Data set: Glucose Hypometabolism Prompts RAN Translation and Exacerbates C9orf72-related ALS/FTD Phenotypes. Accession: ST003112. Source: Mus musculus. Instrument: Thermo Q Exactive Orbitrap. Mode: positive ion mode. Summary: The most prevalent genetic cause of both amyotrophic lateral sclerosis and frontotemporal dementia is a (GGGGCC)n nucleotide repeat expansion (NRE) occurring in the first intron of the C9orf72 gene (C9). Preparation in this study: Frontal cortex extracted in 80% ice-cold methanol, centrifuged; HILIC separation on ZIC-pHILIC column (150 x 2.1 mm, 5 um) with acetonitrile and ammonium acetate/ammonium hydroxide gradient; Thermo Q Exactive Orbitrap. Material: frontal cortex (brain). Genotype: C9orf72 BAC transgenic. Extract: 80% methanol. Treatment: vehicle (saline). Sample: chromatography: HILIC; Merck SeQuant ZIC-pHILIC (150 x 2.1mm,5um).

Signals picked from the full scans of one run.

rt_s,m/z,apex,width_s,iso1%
22,171.137,1.5e4,89,-
29,130.061,1.5e4,92,-
43,155.154,1.5e4,38,-
50,245.149,1.5e4,48,-
63,152.948,1.8e4,86,-
63,550.627,1.6e4,85,-
63,366.916,1.5e4,90,-
74,170.128,4.4e4,38,-
89,87.091,1.5e4,34,-
92,265.176,4.0e4,34,-
92,168.945,1.8e4,77,-
92,206.991,1.5e4,57,-
92,155.154,1.4e4,34,-
99,101.107,2.1e4,29,-
100,536.164,1.7e5,6,41
100,213.159,1.4e5,6,-
100,610.182,1.1e5,6,56
100,201.123,3.2e4,8,-
100,240.231,3.0e4,7,-
100,279.158,2.5e4,10,-
100,187.126,2.4e4,11,-
100,190.049,2.1e4,15,-
100,686.198,1.9e4,70,-
100,259.189,1.6e4,75,-
102,140.001,1.6e4,29,-
103,100.112,2.3e5,24,6
104,182.031,1.5e4,47,-
107,104.107,1.6e5,18,-
107,222.054,1.1e5,67,-
107,165.050,5.1e4,46,-
107,206.077,3.1e4,56,-
107,204.994,2.4e4,52,-
112,473.966,1.2e5,5,-
112,98.392,8.5e4,11,-
112,98.447,5.0e4,5,-
114,71.154,2.8e5,8,-
114,518.832,2.7e5,8,-
114,572.862,2.3e5,8,-
114,532.666,2.1e5,15,-
114,590.699,2.1e5,11,-
114,576.693,2.0e5,4,-
114,777.989,2.0e5,9,-
114,96.002,1.7e5,9,-
114,554.336,1.7e5,22,-
114,434.311,1.6e5,8,-
114,88.721,1.4e5,15,-
114,71.229,1.3e5,10,-
114,98.448,7.8e4,11,-
115,583.869,2.5e5,5,-
115,495.300,2.3e5,10,-
115,627.398,2.1e5,8,-
115,76.490,2.0e5,13,-
115,613.376,1.7e5,17,-
115,72.822,1.2e5,15,-
115,72.821,9.0e4,15,-
115,72.859,7.0e4,9,-
115,91.165,6.0e4,14,-
116,568.677,2.8e5,10,-
116,584.119,2.4e5,10,-
116,728.453,2.3e5,11,123
116,657.400,9.7e4,18,-
117,71.154,2.8e5,6,-
117,83.716,2.7e5,19,-
117,509.976,2.0e5,16,89
117,86.218,1.4e5,23,-
117,91.109,1.2e5,19,-
117,83.828,1.2e5,14,-
117,98.393,1.2e5,13,-
117,86.273,1.1e5,10,-
117,78.936,1.1e5,18,-
117,74.453,8.9e4,10,-
117,74.415,7.3e4,11,-
117,93.555,6.4e4,25,-
119,73.988,2.8e5,16,-
119,86.162,2.5e5,18,-
119,93.557,2.4e5,13,-
119,78.937,2.4e5,18,-
119,714.446,2.3e5,13,-
119,93.501,2.3e5,18,-
119,81.383,2.2e5,13,-
119,729.123,2.1e5,15,-
119,539.326,1.9e5,20,-
119,88.663,1.8e5,18,-
119,667.923,1.8e5,16,-
119,91.053,1.4e5,19,-
119,598.382,1.2e5,11,-
119,81.382,1.2e5,11,-
119,95.945,1.1e5,15,-
119,569.348,9.9e4,20,-
119,88.719,7.9e4,19,-
119,100.839,6.0e4,10,-
120,76.434,2.7e5,18,-
120,78.880,2.5e5,11,-
120,81.326,2.4e5,14,-
120,591.365,2.4e5,13,-
120,83.829,2.1e5,14,-
120,88.608,2.0e5,17,-
120,711.920,2.0e5,10,-
120,72.785,1.5e5,9,-
121,74.045,2.9e5,15,-
121,467.957,2.7e5,13,-
121,71.599,2.6e5,14,-
121,91.111,2.5e5,20,-
121,71.543,2.5e5,16,-
121,76.491,2.5e5,15,-
121,83.772,2.2e5,14,-
121,474.302,2.1e5,9,-
121,573.113,2.1e5,11,-
121,95.947,2.0e5,14,-
121,86.275,1.7e5,15,-
121,291.215,1.3e5,15,-
121,93.499,1.1e5,17,-
122,308.242,2.0e5,10,-
122,539.660,2.0e5,6,-
122,916.564,1.9e5,17,-
122,488.973,1.8e5,8,-
122,438.601,9.6e4,10,-
122,723.442,9.3e4,11,-
124,434.311,1.5e5,10,-
124,734.435,1.5e5,9,-
124,524.826,1.0e5,14,-
124,465.949,6.3e4,10,-
125,249.132,1.6e5,5,-
125,755.945,1.5e5,10,-
125,205.143,1.4e5,11,-
126,960.591,2.6e5,17,-
126,212.143,2.3e5,11,-
126,228.195,1.8e5,23,-
126,316.320,1.6e5,19,-
126,332.315,1.2e5,20,-
126,524.652,1.2e5,22,-
126,367.267,7.3e4,6,-
128,579.370,1.8e5,20,-
128,266.159,1.4e5,6,-
128,784.485,1.3e5,15,-
128,233.174,1.3e5,10,-
128,497.305,1.1e5,5,-
128,442.336,4.8e4,5,-
129,379.247,2.6e5,14,-
129,696.435,2.2e5,15,-
129,740.460,1.6e5,18,-
129,872.538,1.6e5,9,-
129,331.208,1.5e5,9,-
129,332.295,1.5e5,11,-
129,518.833,1.3e5,9,-
129,236.148,1.2e5,8,-
129,668.395,1.2e5,8,-
129,438.271,1.1e5,13,-
129,400.289,6.1e4,9,-
129,207.158,6.0e4,30,-
130,741.920,1.2e5,8,-
130,645.881,1.1e5,17,-
130,444.615,1.0e5,8,-
130,174.127,1.0e5,11,-
130,653.869,1.0e5,6,-
130,465.968,1.0e5,14,-
130,136.021,9.6e4,43,-
131,273.166,2.7e5,13,-
131,652.409,2.4e5,15,44
131,714.446,1.1e5,9,-
131,778.460,1.0e5,8,-
131,576.696,9.0e4,8,-
131,689.934,8.5e4,8,-
133,347.203,1.6e5,8,-
133,234.133,1.5e5,15,-
133,697.894,1.1e5,9,-
133,656.905,1.0e5,11,-
133,689.907,1.0e5,29,-
133,159.157,1.0e5,183,-
133,961.594,5.0e4,8,-
133,482.302,4.4e4,10,-
134,304.283,2.7e5,15,-
134,217.106,2.3e5,13,-
134,828.512,1.8e5,11,-
134,601.855,7.5e4,22,-
134,214.179,6.8e4,6,-
135,191.142,6.8e4,9,-
135,81.383,6.8e4,9,-
135,697.438,6.6e4,11,-
135,270.190,6.5e4,6,-
135,459.290,5.9e4,17,-
135,917.567,4.5e4,9,-
136,146.117,1.3e5,9,-
136,82.048,1.1e5,325,-
136,756.447,6.2e4,20,-
136,446.290,5.5e4,9,-
138,180.101,8.2e4,12,-
138,180.138,6.6e4,12,-
138,194.153,6.0e4,12,-
138,216.195,5.8e4,10,-
138,93.501,5.8e4,10,-
138,302.268,4.6e4,12,-
139,172.133,6.8e4,14,-
139,226.164,5.8e4,6,-
140,210.169,2.7e5,9,-
140,94.052,1.3e5,278,-
142,215.125,1.4e5,8,-
142,777.958,6.1e4,18,-
142,117.091,5.6e4,5,-
142,167.081,5.2e4,129,-
143,284.206,1.7e5,12,-
143,166.122,7.3e4,17,-
143,225.195,4.9e4,18,-
143,212.164,4.0e4,10,-
143,579.842,2.9e4,9,-
144,298.215,1.2e5,27,-
144,156.138,1.0e5,21,-
144,289.161,9.1e4,9,-
144,327.200,8.8e4,9,-
144,182.153,7.9e4,13,-
144,203.138,4.3e4,6,-
144,154.122,3.4e4,31,-
144,150.091,3.4e4,8,-
144,208.133,3.0e4,12,-
145,267.179,1.9e5,9,-
145,187.180,3.5e4,159,-
145,198.127,3.2e4,170,-
145,214.144,3.2e4,17,-
145,558.347,3.1e4,8,-
145,653.868,3.0e4,8,-
145,169.133,2.8e4,16,-
145,182.117,2.7e4,35,-
147,198.168,5.9e4,273,-
147,187.122,5.7e4,12,-
148,320.293,5.1e4,23,-
148,131.081,4.9e4,165,-
148,305.156,3.7e4,5,-
148,76.039,3.4e4,154,-
148,546.677,3.2e4,8,-
149,283.174,2.0e5,9,-
149,370.257,8.2e4,12,-
149,322.909,4.6e4,169,-
149,102.066,4.5e4,162,-
151,172.152,1.0e5,391,-
151,139.122,4.2e4,31,-
151,196.096,4.1e4,12,-
151,377.228,3.5e4,41,-
151,470.294,3.5e4,8,-
151,162.091,3.0e4,6,-
151,299.219,2.9e4,17,-
151,211.180,2.7e4,10,-
151,209.201,2.7e4,10,-
152,84.057,6.0e4,76,-
152,83.057,3.6e4,39,-
153,246.242,6.4e4,17,-
153,186.112,4.7e4,18,-
153,200.236,3.3e4,8,-
153,153.138,2.1e4,13,-
155,261.130,7.8e4,8,-
155,152.106,6.7e4,26,-
155,184.169,2.6e4,13,-
155,200.164,2.4e4,18,-
155,170.081,1.9e4,14,-
155,272.130,1.7e4,8,-
156,475.324,7.0e4,17,-
156,286.237,3.1e4,12,-
156,234.169,2.6e4,151,-
156,300.181,2.4e4,7,-
156,444.893,2.3e4,22,-
157,148.060,5.1e4,164,-
157,164.107,3.5e4,18,-
157,174.148,2.4e4,28,-
157,115.063,2.3e4,12,-
157,611.182,2.2e4,13,-
157,684.200,2.2e4,20,-
157,195.149,1.8e4,8,-
158,453.342,2.6e5,18,25
158,331.203,1.5e5,12,16
158,219.083,5.5e4,7,-
158,470.368,4.9e4,14,-
158,420.330,2.0e4,149,-
160,306.278,8.4e4,31,27
160,156.101,5.4e4,37,-
160,234.205,4.8e4,12,-
160,134.071,4.2e4,16,-
160,272.185,2.5e4,12,-
160,382.242,2.2e4,7,-
161,117.102,4.4e4,164,-
161,184.133,3.3e4,29,-
161,340.258,3.3e4,11,-
161,168.138,2.2e4,13,-
162,217.104,2.7e5,8,-
162,218.211,1.4e5,16,-
162,133.085,3.2e4,7,-
162,248.221,3.1e4,12,-
162,106.065,3.0e4,48,-
162,177.111,2.8e4,12,-
164,248.236,3.4e4,22,-
164,256.155,3.2e4,5,-
164,137.107,3.2e4,157,-
164,248.163,2.6e4,22,-
165,228.231,6.5e4,107,-
165,183.112,5.7e4,16,-
165,163.086,2.2e4,9,-
165,233.078,2.2e4,5,-
165,208.990,2.2e4,18,-
165,257.149,2.0e4,12,-
166,128.107,1.0e5,379,-
166,246.221,6.4e4,26,-
166,139.086,5.2e4,41,-
166,272.294,4.2e4,28,-
166,76.380,3.5e4,18,-
166,181.097,2.5e4,82,-
168,125.107,1.2e5,16,-
168,172.096,7.3e4,9,-
168,152.081,1.9e4,20,-
169,198.052,2.4e5,8,-
169,239.078,1.3e5,8,-
169,293.266,1.0e5,30,-
169,279.136,5.3e4,11,-
169,133.076,5.0e4,12,-
169,129.102,3.9e4,74,-
169,186.221,3.0e4,26,-
169,214.216,2.7e4,20,-
170,234.221,4.9e4,25,-
170,317.188,3.3e4,7,-
170,169.075,2.8e4,13,-
172,189.073,1.5e5,8,-
172,228.137,1.5e5,12,-
172,141.065,5.7e4,170,-
172,183.149,5.4e4,12,-
172,336.288,3.9e4,33,-
172,168.113,2.6e4,26,-
172,182.081,1.7e4,13,-
173,285.227,2.0e5,9,12
173,249.156,1.2e5,8,-
173,279.169,7.5e4,11,-
173,110.060,7.4e4,17,-
173,377.315,4.9e4,21,-
173,140.081,4.5e4,13,-
173,173.128,3.8e4,25,-
173,322.273,3.4e4,28,-
173,168.101,3.1e4,38,-
173,711.921,3.1e4,13,-
173,186.148,2.9e4,48,-
173,258.205,2.2e4,30,-
173,178.122,1.9e4,27,-
173,195.149,1.6e4,19,-
174,278.247,1.5e5,20,17
174,220.205,1.2e5,21,16
174,183.076,9.4e4,8,-
174,142.086,6.3e4,17,-
174,305.152,6.0e4,7,-
174,262.215,4.9e4,28,-
174,134.081,4.5e4,17,-
174,290.247,4.4e4,25,-
174,240.231,2.7e4,32,-
174,208.205,2.6e4,12,-
174,320.257,2.3e4,28,-
174,276.231,1.8e4,8,-
174,973.599,1.6e4,12,-
176,244.190,2.6e5,7,-
176,308.257,2.2e5,22,20
176,226.179,1.2e5,7,-
176,111.091,1.1e5,9,-
176,165.102,1.0e5,8,-
176,245.185,9.7e4,5,-
176,89.059,9.2e4,12,-
176,169.133,8.8e4,9,-
176,112.075,7.8e4,11,-
176,120.080,6.6e4,96,-
176,266.172,5.7e4,7,-
176,133.085,5.3e4,7,-
176,172.205,4.8e4,13,-
176,226.216,4.8e4,25,-
176,252.158,4.2e4,8,-
176,248.200,4.0e4,22,-
176,150.058,3.5e4,8,-
176,202.143,3.2e4,16,-
176,197.128,3.1e4,12,-
176,174.112,3.0e4,42,-
176,184.169,2.9e4,25,-
176,198.185,2.7e4,42,-
176,306.242,2.5e4,24,-
176,147.055,1.9e4,134,-
177,323.108,1.1e5,5,-
177,200.200,7.4e4,25,-
177,230.174,7.0e4,9,-
177,144.101,5.2e4,65,-
177,232.205,4.5e4,17,-
177,212.164,3.5e4,11,-
177,246.206,2.2e4,7,-
177,190.107,1.9e4,52,-
178,323.224,2.8e5,8,-
178,248.163,5.1e4,9,-
178,234.184,3.5e4,46,-
178,218.190,3.4e4,18,-
178,238.143,1.7e4,7,-
180,213.113,1.8e4,32,-
181,294.242,6.7e4,44,-
182,217.105,2.7e4,26,-
182,127.061,2.1e4,12,-
182,228.122,1.5e4,5,-
184,155.117,2.4e5,30,9
184,212.200,2.5e4,89,-
184,262.981,2.1e4,12,-
185,167.117,2.2e4,49,-
185,183.061,1.6e4,10,-
186,83.063,4.0e4,41,-
186,231.169,3.5e4,45,-
